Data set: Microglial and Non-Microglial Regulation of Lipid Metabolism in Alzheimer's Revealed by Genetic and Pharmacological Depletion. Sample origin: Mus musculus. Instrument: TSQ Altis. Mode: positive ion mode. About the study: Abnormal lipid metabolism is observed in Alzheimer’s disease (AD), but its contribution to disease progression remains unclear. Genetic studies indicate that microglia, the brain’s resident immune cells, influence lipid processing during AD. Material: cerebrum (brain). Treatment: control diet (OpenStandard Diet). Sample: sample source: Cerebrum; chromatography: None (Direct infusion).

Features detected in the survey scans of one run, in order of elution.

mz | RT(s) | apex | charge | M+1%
661.9 | 44 | 2.1e5 | - | -
587.7 | 44 | 2.0e5 | - | -
598.7 | 44 | 2.0e5 | - | -
951.1 | 44 | 2.0e5 | 1 | 92
691.0 | 45 | 3.4e5 | - | -
571.5 | 45 | 2.6e5 | - | -
956.9 | 45 | 2.4e5 | - | -
733.8 | 45 | 2.3e5 | - | -
944.2 | 45 | 2.2e5 | - | -
988.8 | 45 | 2.2e5 | - | -
949.4 | 45 | 2.0e5 | - | -
589.3 | 46 | 3.3e5 | - | -
728.2 | 46 | 3.2e5 | - | -
545.7 | 46 | 2.8e5 | - | -
974.8 | 46 | 2.6e5 | - | -
866.7 | 46 | 2.5e5 | - | -
989.5 | 46 | 2.5e5 | - | -
954.1 | 46 | 2.5e5 | - | -
991.8 | 46 | 2.4e5 | - | -
907.8 | 46 | 2.4e5 | - | -
597.4 | 46 | 2.3e5 | - | -
638.3 | 46 | 2.1e5 | - | -
996.2 | 46 | 1.9e5 | - | -
805.6 | 47 | 9.0e5 | - | -
703.3 | 47 | 3.0e5 | - | -
878.5 | 47 | 2.8e5 | 1 | 84
629.7 | 47 | 2.8e5 | - | -
966.7 | 47 | 2.8e5 | - | -
935.4 | 47 | 2.6e5 | - | -
926.4 | 47 | 2.4e5 | - | -
618.8 | 47 | 2.3e5 | - | -
540.8 | 47 | 2.1e5 | - | -
988.0 | 47 | 2.1e5 | - | -
940.1 | 47 | 2.0e5 | - | -
895.9 | 47 | 2.0e5 | - | -
824.2 | 48 | 3.7e5 | - | -
826.3 | 48 | 3.6e5 | - | -
896.3 | 48 | 2.9e5 | - | -
946.4 | 48 | 2.7e5 | - | -
911.4 | 48 | 2.5e5 | - | -
921.4 | 48 | 2.3e5 | 1 | 80
657.8 | 48 | 2.2e5 | - | -
570.6 | 48 | 2.2e5 | - | -
659.2 | 48 | 2.1e5 | - | -
956.5 | 48 | 2.1e5 | - | -
981.8 | 48 | 2.1e5 | - | -
919.2 | 48 | 2.1e5 | - | -
730.6 | 49 | 5.7e5 | - | -
871.6 | 49 | 2.9e5 | - | -
866.4 | 49 | 2.7e5 | - | -
639.1 | 49 | 2.4e5 | - | -
916.5 | 49 | 2.3e5 | - | -
938.4 | 49 | 2.2e5 | - | -
934.9 | 49 | 2.2e5 | - | -
575.8 | 49 | 2.1e5 | - | -
977.0 | 49 | 2.0e5 | - | -
781.6 | 50 | 1.3e6 | - | -
778.7 | 50 | 9.8e5 | - | -
710.5 | 50 | 8.9e5 | - | -
773.6 | 50 | 6.2e5 | - | -
902.7 | 50 | 3.1e5 | - | -
714.9 | 50 | 2.9e5 | - | -
707.2 | 50 | 2.9e5 | - | -
880.7 | 50 | 2.7e5 | - | -
718.0 | 50 | 2.7e5 | - | -
565.3 | 50 | 2.5e5 | - | -
939.5 | 50 | 2.2e5 | - | -
931.6 | 50 | 2.2e5 | - | -
678.0 | 50 | 2.2e5 | - | -
591.4 | 50 | 2.2e5 | - | -
975.4 | 50 | 2.1e5 | - | -
925.7 | 50 | 2.0e5 | - | -
972.2 | 50 | 2.0e5 | - | -
562.2 | 50 | 2.0e5 | - | -
791.6 | 51 | 1.5e6 | - | -
722.1 | 51 | 4.9e5 | - | -
699.6 | 51 | 3.2e5 | - | -
543.2 | 51 | 3.1e5 | - | -
857.5 | 51 | 2.8e5 | - | -
876.7 | 51 | 2.7e5 | - | -
647.2 | 51 | 2.6e5 | - | -
532.3 | 51 | 2.6e5 | - | -
990.7 | 51 | 2.4e5 | - | -
661.0 | 51 | 2.4e5 | - | -
912.3 | 51 | 2.3e5 | - | -
957.9 | 51 | 2.3e5 | - | -
891.7 | 51 | 2.1e5 | - | -
907.3 | 51 | 2.0e5 | - | -
558.3 | 51 | 1.9e5 | - | -
590.2 | 51 | 1.9e5 | - | -
802.6 | 52 | 9.6e5 | - | -
852.6 | 52 | 3.5e5 | - | -
621.4 | 52 | 3.3e5 | - | -
864.7 | 52 | 3.2e5 | - | -
645.6 | 52 | 2.9e5 | - | -
609.1 | 52 | 2.5e5 | - | -
662.3 | 52 | 2.4e5 | - | -
617.2 | 52 | 2.2e5 | - | -
961.4 | 52 | 2.1e5 | - | -
801.6 | 53 | 7.0e5 | - | -
828.6 | 53 | 5.7e5 | - | -
537.4 | 53 | 5.5e5 | - | -
716.7 | 53 | 3.2e5 | - | -
727.1 | 53 | 2.8e5 | - | -
881.6 | 53 | 2.5e5 | - | -
893.9 | 53 | 2.4e5 | - | -
892.1 | 53 | 2.3e5 | - | -
600.9 | 53 | 2.2e5 | - | -
668.7 | 53 | 2.2e5 | - | -
906.6 | 53 | 2.1e5 | - | -
663.5 | 53 | 2.0e5 | - | -
880.1 | 53 | 2.0e5 | - | -
854.6 | 54 | 5.1e5 | - | -
860.7 | 54 | 3.3e5 | - | -
566.1 | 54 | 3.1e5 | - | -
651.5 | 54 | 2.9e5 | - | -
900.6 | 54 | 2.8e5 | - | -
574.1 | 54 | 2.7e5 | - | -
629.1 | 54 | 2.6e5 | - | -
862.2 | 54 | 2.5e5 | - | -
630.6 | 54 | 2.3e5 | - | -
990.1 | 54 | 2.3e5 | - | -
963.4 | 54 | 2.3e5 | 1 | 89
944.7 | 54 | 2.2e5 | - | -
890.5 | 54 | 2.2e5 | - | -
978.1 | 54 | 2.2e5 | - | -
987.4 | 54 | 2.2e5 | - | -
941.3 | 54 | 2.1e5 | - | -
927.9 | 54 | 2.0e5 | - | -
889.0 | 54 | 2.0e5 | - | -
613.0 | 54 | 1.9e5 | - | -
643.3 | 54 | 1.9e5 | - | -
748.8 | 55 | 5.0e5 | - | -
884.8 | 55 | 3.0e5 | - | -
965.4 | 55 | 2.6e5 | - | -
972.7 | 55 | 2.5e5 | - | -
886.9 | 55 | 2.3e5 | - | -
969.3 | 55 | 2.3e5 | - | -
912.8 | 55 | 2.3e5 | - | -
911.7 | 55 | 2.1e5 | - | -
955.0 | 55 | 2.0e5 | - | -
607.5 | 55 | 2.0e5 | - | -
936.3 | 55 | 2.0e5 | - | -
691.5 | 56 | 3.2e5 | - | -
603.9 | 56 | 2.9e5 | - | -
720.6 | 56 | 2.7e5 | - | -
889.9 | 56 | 2.5e5 | - | -
893.4 | 56 | 2.5e5 | - | -
904.9 | 56 | 2.4e5 | - | -
878.9 | 56 | 2.3e5 | - | -
603.0 | 56 | 2.1e5 | - | -
886.5 | 56 | 2.1e5 | - | -
951.8 | 56 | 2.0e5 | - | -
926.9 | 56 | 1.9e5 | - | -
731.9 | 57 | 4.5e5 | - | -
704.3 | 57 | 3.4e5 | - | -
825.8 | 57 | 2.7e5 | - | -
914.2 | 57 | 2.7e5 | - | -
863.4 | 57 | 2.4e5 | - | -
884.0 | 57 | 2.2e5 | - | -
917.3 | 57 | 2.1e5 | 1 | 92
560.0 | 57 | 2.0e5 | - | -
939.1 | 57 | 2.0e5 | 1 | 66
998.1 | 57 | 2.0e5 | - | -
905.4 | 57 | 1.9e5 | - | -
729.7 | 58 | 2.9e5 | - | -
901.6 | 58 | 2.6e5 | - | -
867.6 | 58 | 2.6e5 | 1 | 85
655.6 | 58 | 2.5e5 | - | -
910.7 | 58 | 2.4e5 | - | -
937.5 | 58 | 2.4e5 | 1 | 91
943.6 | 58 | 2.3e5 | - | -
858.0 | 58 | 2.2e5 | - | -
969.8 | 58 | 2.2e5 | - | -
993.3 | 58 | 2.2e5 | - | -
958.7 | 58 | 2.1e5 | - | -
599.7 | 58 | 2.1e5 | - | -
949.9 | 58 | 2.1e5 | - | -
909.0 | 58 | 2.0e5 | - | -
671.5 | 58 | 2.0e5 | - | -
619.6 | 58 | 1.9e5 | - | -
620.6 | 58 | 1.9e5 | - | -
554.6 | 58 | 1.9e5 | - | -
997.3 | 58 | 1.9e5 | - | -
595.6 | 59 | 4.9e5 | - | -
654.6 | 59 | 2.9e5 | - | -
972.1 | 59 | 2.8e5 | - | -
859.7 | 59 | 2.6e5 | - | -
986.4 | 59 | 2.3e5 | - | -
891.2 | 59 | 2.3e5 | - | -
930.6 | 59 | 2.2e5 | - | -
932.0 | 59 | 2.1e5 | - | -
507.0 | 59 | 2.1e5 | - | -
976.2 | 59 | 2.1e5 | - | -
941.8 | 59 | 2.0e5 | - | -
949.4 | 59 | 2.0e5 | - | -
710.7 | 60 | 8.6e5 | - | -
871.1 | 60 | 2.7e5 | - | -
980.1 | 60 | 2.1e5 | 1 | 97
969.0 | 60 | 2.1e5 | - | -
882.8 | 60 | 2.0e5 | - | -
750.7 | 305 | 3.5e5 | - | -
745.7 | 305 | 2.0e5 | - | -
743.7 | 313 | 2.2e5 | - | -
778.7 | 314 | 5.2e5 | - | -
675.5 | 314 | 4.2e5 | - | -
826.7 | 314 | 3.0e5 | - | -
730.8 | 314 | 2.9e5 | - | -
712.5 | 314 | 2.8e5 | - | -
604.0 | 314 | 2.4e5 | - | -
698.3 | 314 | 2.2e5 | - | -
870.3 | 314 | 2.0e5 | - | -
663.6 | 314 | 2.0e5 | - | -
888.7 | 314 | 1.9e5 | - | -
754.5 | 315 | 1.0e6 | - | -
746.5 | 315 | 7.3e5 | - | -
661.3 | 315 | 2.6e5 | - | -
617.5 | 315 | 2.0e5 | - | -
669.4 | 317 | 2.7e5 | - | -
690.8 | 317 | 2.3e5 | - | -
883.9 | 317 | 2.0e5 | - | -
619.5 | 317 | 2.0e5 | - | -
889.8 | 317 | 1.9e5 | - | -
711.0 | 317 | 3.8e5 | - | -
828.5 | 317 | 3.4e5 | - | -
716.4 | 317 | 2.0e5 | - | -
851.6 | 318 | 2.5e5 | - | -
898.6 | 318 | 2.4e5 | - | -
728.5 | 319 | 1.9e5 | - | -
726.6 | 320 | 2.6e5 | - | -
870.7 | 320 | 2.1e5 | 1 | 68
690.9 | 320 | 2.1e5 | - | -
663.2 | 320 | 1.9e5 | - | -
667.3 | 321 | 2.6e5 | - | -
603.2 | 321 | 2.2e5 | - | -
624.4 | 321 | 2.9e5 | - | -
711.5 | 322 | 4.9e5 | - | -
751.4 | 322 | 4.0e5 | - | -
601.3 | 322 | 2.5e5 | - | -
853.6 | 322 | 2.4e5 | - | -
861.6 | 323 | 2.5e5 | - | -
654.4 | 325 | 2.5e5 | - | -
826.1 | 325 | 2.3e5 | - | -
631.7 | 325 | 2.1e5 | - | -
718.7 | 325 | 2.0e5 | - | -
640.4 | 325 | 1.9e5 | - | -
863.7 | 325 | 1.9e5 | - | -
865.8 | 325 | 1.9e5 | - | -
729.4 | 326 | 2.1e5 | - | -
870.7 | 326 | 2.0e5 | - | -
750.0 | 327 | 2.7e5 | - | -
704.5 | 327 | 2.3e5 | - | -
687.4 | 327 | 2.3e5 | - | -
845.6 | 328 | 2.7e5 | - | -
879.5 | 328 | 1.9e5 | - | -
745.7 | 329 | 2.7e5 | - | -
899.2 | 329 | 2.0e5 | - | -
716.9 | 329 | 1.9e5 | - | -
712.8 | 329 | 1.9e5 | - | -
822.3 | 329 | 3.3e5 | - | -
699.4 | 329 | 2.5e5 | - | -
691.4 | 330 | 2.9e5 | - | -
633.3 | 330 | 2.6e5 | - | -
677.0 | 330 | 1.9e5 | - | -
627.3 | 330 | 1.9e5 | - | -
653.8 | 331 | 3.5e5 | - | -
730.9 | 331 | 2.1e5 | - | -
778.6 | 332 | 5.9e5 | - | -
698.5 | 332 | 2.8e5 | - | -
825.0 | 333 | 2.6e5 | - | -
615.7 | 333 | 1.9e5 | - | -
827.6 | 333 | 3.1e5 | - | -
884.6 | 334 | 2.2e5 | - | -
662.0 | 334 | 2.1e5 | - | -
892.5 | 334 | 1.9e5 | - | -
605.5 | 334 | 1.9e5 | - | -
719.0 | 335 | 2.1e5 | - | -
638.9 | 335 | 2.0e5 | - | -
822.6 | 336 | 4.5e5 | - | -
730.5 | 336 | 3.7e5 | - | -
860.6 | 336 | 3.1e5 | - | -
663.5 | 336 | 2.0e5 | - | -
618.9 | 337 | 1.9e5 | - | -
746.7 | 337 | 6.3e5 | - | -
749.8 | 337 | 2.2e5 | - | -
670.4 | 337 | 2.1e5 | - | -
858.6 | 338 | 2.3e5 | - | -
622.4 | 338 | 1.9e5 | - | -
654.6 | 339 | 2.2e5 | - | -
687.8 | 339 | 2.2e5 | - | -
723.6 | 340 | 1.1e6 | - | -
659.5 | 340 | 2.0e5 | - | -
633.5 | 341 | 2.5e5 | - | -
914.1 | 341 | 2.2e5 | - | -
913.8 | 341 | 2.7e5 | - | -
647.5 | 341 | 2.3e5 | - | -
843.6 | 342 | 2.7e5 | - | -
884.8 | 342 | 2.0e5 | - | -
887.6 | 342 | 1.9e5 | - | -
877.6 | 343 | 2.0e5 | - | -
731.5 | 344 | 3.5e5 | - | -
654.9 | 344 | 2.5e5 | - | -
663.0 | 344 | 2.2e5 | - | -
612.9 | 344 | 2.1e5 | - | -
649.4 | 344 | 2.0e5 | - | -
706.5 | 344 | 1.9e5 | - | -
747.3 | 345 | 9.4e5 | - | -
823.6 | 345 | 3.2e5 | - | -
709.5 | 345 | 3.2e5 | - | -
689.9 | 345 | 2.0e5 | - | -
867.5 | 346 | 2.1e5 | - | -
691.4 | 347 | 2.8e5 | - | -
625.0 | 347 | 2.6e5 | - | -
637.3 | 348 | 2.5e5 | - | -
864.6 | 348 | 2.3e5 | - | -
632.0 | 348 | 2.0e5 | - | -
823.1 | 349 | 3.5e5 | - | -
654.4 | 349 | 2.5e5 | - | -
713.5 | 349 | 2.2e5 | - | -
900.6 | 349 | 2.0e5 | - | -
677.6 | 349 | 2.3e5 | - | -
688.4 | 349 | 2.2e5 | - | -
653.0 | 350 | 2.6e5 | - | -
690.7 | 350 | 2.1e5 | - | -
631.4 | 351 | 2.9e5 | - | -
604.4 | 351 | 2.2e5 | - | -
865.6 | 351 | 2.1e5 | - | -
873.3 | 351 | 2.0e5 | - | -
663.5 | 353 | 1.9e5 | - | -
852.4 | 354 | 2.8e5 | - | -
859.5 | 354 | 2.0e5 | - | -
778.9 | 355 | 3.0e5 | - | -
677.3 | 355 | 2.5e5 | - | -
691.7 | 355 | 2.3e5 | - | -
898.3 | 355 | 2.2e5 | - | -
866.5 | 355 | 2.2e5 | - | -
913.4 | 355 | 2.1e5 | - | -
653.5 | 356 | 4.7e5 | - | -
731.2 | 356 | 2.4e5 | - | -
689.2 | 356 | 2.3e5 | - | -
860.1 | 356 | 2.0e5 | - | -
824.5 | 357 | 3.3e5 | - | -
707.5 | 357 | 3.0e5 | - | -
712.2 | 358 | 2.7e5 | - | -
667.5 | 358 | 2.3e5 | - | -
648.4 | 358 | 2.2e5 | - | -
872.6 | 358 | 2.0e5 | - | -
733.5 | 359 | 2.7e5 | - | -
651.4 | 359 | 2.7e5 | - | -
688.8 | 359 | 2.5e5 | - | -
730.8 | 359 | 2.5e5 | - | -
609.0 | 359 | 2.0e5 | - | -
884.4 | 359 | 1.9e5 | - | -
622.4 | 359 | 1.9e5 | - | -
895.6 | 359 | 1.9e5 | - | -
721.5 | 360 | 2.6e5 | - | -
645.6 | 360 | 2.1e5 | - | -
727.2 | 360 | 2.1e5 | - | -
720.3 | 360 | 2.1e5 | - | -
629.5 | 361 | 2.7e5 | - | -
825.0 | 361 | 2.3e5 | - | -
647.6 | 361 | 2.1e5 | - | -
625.4 | 362 | 2.5e5 | - | -
623.6 | 362 | 2.3e5 | - | -
661.1 | 362 | 2.2e5 | - | -
868.3 | 363 | 2.4e5 | - | -
705.5 | 363 | 2.2e5 | - | -
882.5 | 363 | 2.1e5 | - | -
878.6 | 363 | 2.0e5 | - | -
719.4 | 364 | 2.7e5 | - | -
707.1 | 364 | 1.9e5 | - | -
601.1 | 365 | 2.3e5 | - | -
663.5 | 365 | 2.3e5 | 1 | 60
615.3 | 365 | 2.0e5 | - | -
754.0 | 366 | 7.0e5 | - | -
687.9 | 366 | 2.0e5 | - | -
655.8 | 366 | 1.9e5 | - | -
881.7 | 370 | 1.9e5 | - | -
837.6 | 370 | 2.7e5 | - | -
827.2 | 370 | 2.3e5 | - | -
820.4 | 370 | 2.2e5 | - | -
860.2 | 370 | 2.2e5 | - | -
688.9 | 370 | 2.0e5 | - | -
743.5 | 371 | 2.9e5 | - | -
878.6 | 371 | 2.1e5 | - | -
728.9 | 371 | 2.1e5 | - | -
703.5 | 371 | 2.0e5 | - | -
705.5 | 371 | 1.9e5 | - | -
809.6 | 372 | 3.8e5 | - | -
663.4 | 372 | 2.3e5 | - | -
709.1 | 372 | 2.2e5 | - | -
821.8 | 373 | 3.1e5 | - | -
852.6 | 373 | 2.5e5 | - | -
883.7 | 373 | 2.0e5 | - | -
863.9 | 373 | 1.9e5 | - | -
691.1 | 374 | 3.0e5 | - | -
689.2 | 374 | 2.3e5 | - | -
731.4 | 374 | 3.4e5 | - | -
826.2 | 374 | 2.4e5 | - | -
605.4 | 374 | 2.1e5 | - | -
